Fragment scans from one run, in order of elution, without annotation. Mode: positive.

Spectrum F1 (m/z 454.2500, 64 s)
{(57.017 31.3)  (69.030 100.0)  (104.043 11.2)  (114.045 30.8)  (116.036 32.7)  (117.021 26.1)  (118.052 24.7)  (124.973 33.1)  (125.953 55.4)  (130.092 13.4)  (147.066 50.5)  (156.067 51.6)  (161.091 23.5)  (164.074 23.1)  (171.079 32.1)  (172.053 41.8)  (173.085 35.4)  (182.974 5.1)  (189.081 15.8)  (218.075 41.9)  (226.116 16.5)  (232.042 19.1)  (248.081 25.2)  (262.093 23.1)}

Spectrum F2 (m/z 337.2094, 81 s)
{(53.024 63.2)  (77.017 56.9)  (94.043 12.8)  (95.067 29.0)  (102.019 18.6)  (103.025 40.0)  (106.051 100.0)  (110.036 26.3)  (116.016 61.0)  (127.023 16.1)  (129.043 51.5)  (133.043 39.4)  (152.019 24.9)  (167.027 14.7)  (180.004 37.6)  (191.031 18.8)  (209.045 22.1)}

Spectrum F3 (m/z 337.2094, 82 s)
{(67.039 12.0)  (95.063 75.1)  (105.032 48.8)  (117.991 34.0)  (119.039 80.8)  (129.066 56.6)  (151.039 68.2)  (155.074 29.2)  (197.101 59.8)  (200.087 42.0)  (212.078 100.0)  (230.083 50.7)}

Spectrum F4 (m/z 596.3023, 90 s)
{(69.032 39.5)  (70.067 20.7)  (86.057 10.9)  (94.065 16.7)  (110.092 18.7)  (120.075 16.1)  (132.045 21.8)  (138.080 10.1)  (152.064 24.7)  (152.090 10.9)  (157.070 12.0)  (162.086 11.2)  (193.134 13.5)  (201.136 14.9)  (209.123 12.7)  (213.098 12.3)  (214.109 25.4)  (219.115 16.0)  (228.081 18.0)  (229.131 33.5)  (236.133 11.6)  (237.091 12.9)  (238.120 10.5)  (239.133 14.1)  (251.115 26.8)  (277.123 15.6)  (281.139 30.6)  (296.250 16.0)  (307.156 33.1)  (308.154 12.6)  (324.189 100.0)  (325.194 18.4)  (350.163 26.9)  (363.119 12.8)  (368.172 15.5)  (521.221 11.6)}

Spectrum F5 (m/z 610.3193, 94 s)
{(81.022 17.4)  (83.050 6.3)  (86.055 9.9)  (95.038 11.0)  (95.063 11.2)  (113.028 6.3)  (149.072 12.6)  (160.110 8.0)  (166.076 11.4)  (180.099 10.5)  (192.093 7.8)  (227.073 13.4)  (233.129 6.8)  (235.143 10.0)  (236.133 6.3)  (239.140 7.3)  (243.014 13.7)  (243.146 6.3)  (249.151 17.2)  (269.073 6.0)  (274.110 6.1)  (276.135 16.4)  (279.136 6.7)  (290.963 7.7)  (295.156 25.6)  (296.154 11.1)  (320.184 22.6)  (320.207 9.3)  (321.169 12.4)  (338.201 100.0)  (346.164 12.4)  (347.174 5.8)  (348.147 12.4)  (364.188 7.7)  (406.240 9.9)  (550.239 6.4)}

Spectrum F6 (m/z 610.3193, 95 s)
{(57.058 12.6)  (69.017 20.6)  (76.916 13.1)  (85.986 11.7)  (91.035 12.9)  (94.047 23.6)  (117.043 14.4)  (122.037 11.3)  (133.005 15.7)  (149.040 23.5)  (149.052 21.8)  (150.021 12.4)  (155.068 18.6)  (160.054 25.4)  (176.064 13.3)  (207.125 27.2)  (208.052 14.2)  (214.074 15.4)  (223.056 19.9)  (234.995 17.3)  (238.067 14.6)  (248.091 18.5)  (250.041 16.2)  (252.063 18.0)  (252.086 21.8)  (253.073 14.3)  (253.095 61.8)  (293.120 30.1)  (295.099 61.7)  (320.122 19.9)  (322.127 25.0)  (338.133 100.0)  (339.119 21.5)  (364.103 21.3)  (365.100 11.5)  (523.179 15.5)}

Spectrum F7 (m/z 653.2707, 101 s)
{(105.069 15.4)  (106.063 17.7)  (109.048 16.5)  (122.095 26.3)  (137.079 33.5)  (140.067 16.1)  (145.094 13.4)  (160.066 16.2)  (163.057 12.7)  (164.036 14.2)  (164.056 14.8)  (171.107 19.3)  (172.071 19.2)  (180.099 14.3)  (190.045 27.2)  (191.117 16.1)  (198.057 17.6)  (235.044 17.6)  (251.112 53.0)  (269.123 21.3)  (273.071 17.2)  (278.093 22.3)  (279.071 14.6)  (279.134 23.2)  (304.155 17.0)  (305.128 15.0)  (318.163 21.0)  (322.168 100.0)  (330.131 22.4)  (348.148 56.0)  (349.147 14.5)  (363.139 19.0)  (364.126 13.8)  (381.147 35.3)  (407.140 21.9)  (469.205 16.7)}

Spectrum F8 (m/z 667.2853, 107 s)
{(68.046 54.7)  (70.033 82.2)  (86.092 49.3)  (91.057 51.5)  (98.092 45.3)  (100.036 53.4)  (112.077 64.5)  (134.054 43.0)  (137.042 45.8)  (149.071 66.8)  (158.055 40.4)  (180.071 43.9)  (203.079 67.0)  (204.088 58.3)  (208.093 43.8)  (217.059 45.1)  (219.053 44.1)  (222.072 43.4)  (233.121 50.0)  (251.111 88.3)  (254.087 42.3)  (259.145 60.8)  (265.127 82.3)  (279.124 82.2)  (280.119 49.5)  (288.050 56.8)  (323.180 46.1)  (335.926 75.6)  (336.185 98.9)  (348.143 100.0)  (362.163 65.0)  (363.129 57.3)  (363.171 81.6)  (381.157 63.2)  (394.184 46.9)  (397.161 54.1)}

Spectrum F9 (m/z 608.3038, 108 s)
{(72.079 10.1)  (86.094 7.4)  (95.008 9.5)  (119.048 12.1)  (124.037 9.7)  (139.117 10.8)  (146.059 7.0)  (161.063 9.1)  (165.096 9.4)  (166.049 9.5)  (174.084 9.7)  (177.097 10.4)  (192.063 14.2)  (195.118 9.5)  (221.123 8.6)  (223.098 19.7)  (233.089 8.2)  (242.078 6.6)  (249.079 11.0)  (249.121 18.0)  (257.155 9.1)  (263.094 7.7)  (276.130 6.6)  (290.132 6.9)  (292.108 8.1)  (295.135 33.5)  (296.136 8.1)  (320.111 14.2)  (340.158 34.1)  (341.162 12.7)  (352.166 10.9)  (380.140 8.0)  (396.184 100.0)  (397.180 13.5)  (398.195 11.8)  (424.172 16.4)}

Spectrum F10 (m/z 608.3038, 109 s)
{(70.062 17.3)  (71.049 11.2)  (86.094 11.1)  (100.038 11.5)  (119.047 12.3)  (122.102 11.2)  (124.037 21.6)  (148.033 9.5)  (157.073 13.7)  (158.094 22.9)  (192.064 14.6)  (203.081 9.4)  (204.080 10.4)  (208.106 15.3)  (221.094 9.5)  (221.125 47.0)  (223.092 20.4)  (224.075 12.2)  (238.061 9.5)  (249.118 46.7)  (249.133 26.9)  (264.097 17.6)  (273.165 9.3)  (295.137 98.6)  (296.158 11.7)  (334.129 11.2)  (340.156 31.8)  (341.159 21.5)  (352.161 23.7)  (353.150 9.4)  (378.234 14.6)  (396.183 100.0)  (397.187 28.6)  (398.184 9.2)  (424.188 13.3)  (524.480 10.8)}

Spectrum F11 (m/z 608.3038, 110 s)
{(55.015 13.8)  (86.095 30.6)  (88.073 14.7)  (95.014 9.5)  (99.060 9.5)  (112.034 17.6)  (118.062 7.6)  (124.035 22.6)  (140.066 9.8)  (152.065 18.8)  (192.069 8.0)  (195.066 10.0)  (195.105 17.8)  (202.077 9.2)  (223.095 11.1)  (242.075 18.8)  (243.082 17.0)  (249.082 25.8)  (249.122 13.7)  (264.100 13.8)  (273.155 8.0)  (295.140 52.4)  (296.148 15.7)  (338.201 10.6)  (340.157 24.4)  (341.156 9.5)  (352.153 11.8)  (352.171 7.8)  (353.170 10.0)  (381.151 8.1)  (396.185 100.0)  (397.200 18.7)  (424.177 19.5)  (424.200 14.6)  (425.172 12.5)  (426.181 14.5)}

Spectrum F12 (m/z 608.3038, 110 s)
{(68.049 17.5)  (71.072 21.8)  (72.081 63.8)  (83.047 21.5)  (86.093 30.4)  (95.051 16.1)  (99.096 17.2)  (119.045 31.4)  (120.050 22.7)  (146.092 26.9)  (174.092 36.0)  (191.055 22.9)  (206.084 19.6)  (208.101 15.8)  (210.084 34.2)  (221.118 16.5)  (223.103 25.4)  (224.097 35.2)  (234.094 24.5)  (236.141 23.7)  (245.090 16.8)  (249.079 29.5)  (249.115 45.1)  (262.077 18.3)  (295.139 68.9)  (296.144 25.5)  (297.151 15.8)  (307.162 16.8)  (333.186 16.0)  (334.194 23.5)  (340.164 32.8)  (352.160 43.4)  (396.181 100.0)  (396.198 82.8)  (397.188 68.8)  (424.147 19.5)}

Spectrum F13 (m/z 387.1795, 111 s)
{(77.030 43.7)  (78.034 6.3)  (79.046 35.2)  (91.044 10.0)  (103.043 18.8)  (105.058 100.0)  (106.062 11.4)}

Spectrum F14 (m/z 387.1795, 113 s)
{(77.030 57.2)  (79.045 43.9)  (91.043 11.1)  (103.043 16.3)  (105.058 100.0)  (106.064 11.6)}

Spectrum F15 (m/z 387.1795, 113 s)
{(53.033 4.0)  (65.032 4.7)  (77.030 37.1)  (78.034 4.8)  (79.045 32.4)  (80.047 5.3)  (91.043 7.7)  (103.043 20.1)  (104.046 4.9)  (105.059 100.0)  (106.060 11.9)}

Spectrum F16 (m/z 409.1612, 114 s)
{(55.047 9.3)  (72.071 43.2)  (77.029 100.0)  (121.049 39.8)  (143.078 27.8)  (162.077 30.2)  (165.040 37.8)  (184.088 22.5)  (192.052 13.2)}

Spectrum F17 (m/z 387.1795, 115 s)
{(51.015 4.8)  (65.031 4.1)  (77.029 60.4)  (79.045 51.4)  (80.047 6.6)  (91.044 5.5)  (103.042 23.8)  (105.058 100.0)  (106.062 7.5)}

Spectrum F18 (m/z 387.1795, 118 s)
{(77.030 51.1)  (79.046 43.1)  (80.048 10.0)  (103.042 28.9)  (104.049 6.2)  (105.058 100.0)  (106.059 8.1)}

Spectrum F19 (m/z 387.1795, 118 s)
{(65.032 4.4)  (77.030 49.6)  (79.045 47.9)  (91.043 8.9)  (103.042 13.7)  (105.058 100.0)  (106.061 12.8)}

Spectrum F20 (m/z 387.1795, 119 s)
{(51.018 6.2)  (77.029 50.8)  (79.046 37.8)  (91.044 10.1)  (103.043 28.1)  (104.044 4.5)  (105.059 100.0)  (106.060 5.4)}

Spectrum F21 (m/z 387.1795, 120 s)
{(51.031 5.3)  (77.051 35.0)  (79.068 35.7)  (80.071 4.8)  (103.071 16.1)  (105.088 100.0)  (106.090 6.9)}

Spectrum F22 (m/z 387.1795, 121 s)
{(77.051 33.1)  (78.056 4.5)  (79.068 35.1)  (91.069 6.5)  (103.071 21.4)  (105.088 100.0)  (106.090 6.0)}

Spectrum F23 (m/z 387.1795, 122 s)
{(77.052 42.8)  (78.053 5.3)  (79.068 47.9)  (91.070 7.9)  (103.071 28.4)  (105.088 100.0)  (106.090 12.8)}

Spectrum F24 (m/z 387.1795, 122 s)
{(77.053 33.4)  (78.056 8.6)  (79.068 56.4)  (80.072 4.3)  (103.072 17.1)  (105.088 100.0)  (106.092 13.9)}

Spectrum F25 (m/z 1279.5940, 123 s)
{(219.144 11.3)  (393.247 5.9)  (394.255 5.8)  (417.154 8.7)  (506.339 11.5)  (640.390 7.4)  (641.351 9.6)  (683.349 8.0)  (712.364 6.0)  (724.468 5.9)  (740.409 5.5)  (740.435 5.5)  (752.472 19.1)  (766.417 5.8)  (796.470 30.4)  (797.463 10.3)  (837.520 9.7)  (853.530 9.6)  (854.530 7.6)  (881.504 8.9)  (906.605 6.7)  (982.555 14.4)  (983.559 9.8)  (984.558 5.5)  (1053.614 51.3)  (1054.608 51.3)  (1055.607 20.2)  (1122.695 8.3)  (1123.713 6.8)  (1166.710 81.6)  (1166.970 7.2)  (1167.719 100.0)  (1168.719 39.9)  (1169.708 12.2)  (1235.779 6.7)  (1253.837 5.4)}

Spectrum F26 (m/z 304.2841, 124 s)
{(56.044 100.0)  (57.051 6.1)  (57.062 45.0)  (58.068 18.2)  (60.037 19.4)  (67.046 10.2)  (74.052 20.7)  (77.029 6.0)  (88.065 23.1)  (89.070 9.2)  (109.045 13.8)  (140.034 9.3)  (183.972 4.3)}

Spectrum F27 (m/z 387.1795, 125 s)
{(77.030 59.7)  (79.046 52.7)  (91.046 5.3)  (103.042 21.3)  (105.059 100.0)  (106.061 14.4)}

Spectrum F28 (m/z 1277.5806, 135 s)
{(142.085 8.7)  (316.158 5.6)  (334.139 6.4)  (375.188 5.9)  (391.185 7.1)  (504.233 8.3)  (625.228 9.3)  (639.251 6.7)  (643.246 5.3)  (740.281 13.6)  (741.297 7.0)  (752.321 8.3)  (766.273 7.8)  (796.325 18.8)  (797.320 6.5)  (837.303 8.4)  (837.355 5.8)  (865.335 7.1)  (879.314 5.4)  (951.413 7.0)  (980.348 6.0)  (980.417 8.0)  (1051.385 14.3)  (1051.429 19.5)  (1052.410 15.0)  (1053.416 8.0)  (1054.435 6.2)  (1065.426 9.0)  (1066.420 6.5)  (1093.459 11.8)  (1164.500 100.0)  (1165.488 61.3)  (1166.495 46.9)  (1166.540 24.2)  (1167.503 9.7)  (1277.572 49.1)}

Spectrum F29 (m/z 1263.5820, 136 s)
{(372.082 7.4)  (409.235 8.1)  (459.131 13.5)  (526.211 8.4)  (640.238 17.3)  (669.280 7.8)  (684.215 7.9)  (740.294 16.8)  (753.264 7.5)  (768.285 12.4)  (769.299 10.8)  (770.338 8.7)  (796.312 25.7)  (797.323 18.8)  (851.323 8.7)  (865.331 8.9)  (879.368 8.2)  (936.415 9.1)  (966.412 8.7)  (994.392 16.2)  (995.372 10.9)  (1037.407 38.3)  (1038.411 23.0)  (1039.408 29.9)  (1040.416 10.0)  (1065.410 32.8)  (1066.410 18.6)  (1133.506 9.5)  (1150.495 100.0)  (1151.496 57.1)  (1152.497 34.9)  (1153.500 11.1)  (1178.490 23.6)  (1179.514 15.5)  (1180.511 8.6)  (1263.570 33.9)}

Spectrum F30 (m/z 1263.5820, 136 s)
{(348.116 10.7)  (377.176 24.2)  (490.252 10.3)  (595.198 11.4)  (657.253 13.5)  (685.269 10.7)  (740.286 10.2)  (752.322 12.7)  (768.288 15.1)  (769.286 15.2)  (780.273 10.4)  (796.320 31.8)  (797.315 30.7)  (798.292 10.7)  (808.184 12.4)  (823.338 15.9)  (851.328 12.2)  (936.379 10.7)  (937.410 11.4)  (951.439 10.8)  (966.379 11.0)  (967.383 24.8)  (1037.411 47.5)  (1038.403 34.0)  (1039.414 42.4)  (1065.416 23.4)  (1066.414 29.5)  (1080.451 10.3)  (1150.494 100.0)  (1151.494 79.2)  (1152.495 59.2)  (1153.493 19.5)  (1153.549 10.3)  (1178.502 17.8)  (1179.494 16.5)  (1263.574 50.5)}

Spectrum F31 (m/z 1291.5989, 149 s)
{(204.171 8.9)  (322.215 8.3)  (443.240 12.1)  (471.224 7.8)  (586.315 7.6)  (588.279 7.4)  (657.368 7.4)  (683.358 12.8)  (734.421 10.5)  (752.479 11.7)  (753.462 12.8)  (765.498 7.9)  (780.391 8.6)  (781.416 8.8)  (796.447 38.1)  (796.487 17.5)  (797.446 14.0)  (797.483 7.6)  (851.457 10.0)  (879.489 11.4)  (893.470 12.2)  (979.610 7.6)  (994.546 26.4)  (1065.590 55.7)  (1065.629 43.1)  (1066.607 37.4)  (1067.615 12.0)  (1089.656 8.4)  (1107.672 12.1)  (1108.657 8.4)  (1178.709 73.7)  (1179.714 100.0)  (1180.695 25.6)  (1180.738 20.3)  (1181.694 8.2)  (1181.739 8.6)}

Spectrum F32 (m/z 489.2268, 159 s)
{(77.038 11.3)  (79.054 11.4)  (91.053 9.9)  (103.054 6.0)  (105.070 100.0)  (106.073 8.3)  (119.048 5.2)}

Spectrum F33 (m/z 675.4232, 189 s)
{(55.017 14.4)  (69.032 78.0)  (91.053 45.6)  (107.082 86.1)  (111.044 16.0)  (119.087 100.0)  (120.090 41.5)  (135.078 22.7)  (151.120 9.9)  (190.119 12.0)  (638.994 19.1)  (672.488 9.7)}

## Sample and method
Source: Antarctic bacteria
MS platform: Agilent QTOF
Study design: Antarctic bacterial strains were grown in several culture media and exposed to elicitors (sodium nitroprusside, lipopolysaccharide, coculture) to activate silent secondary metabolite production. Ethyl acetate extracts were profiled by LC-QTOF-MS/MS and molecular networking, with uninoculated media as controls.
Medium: M2
Data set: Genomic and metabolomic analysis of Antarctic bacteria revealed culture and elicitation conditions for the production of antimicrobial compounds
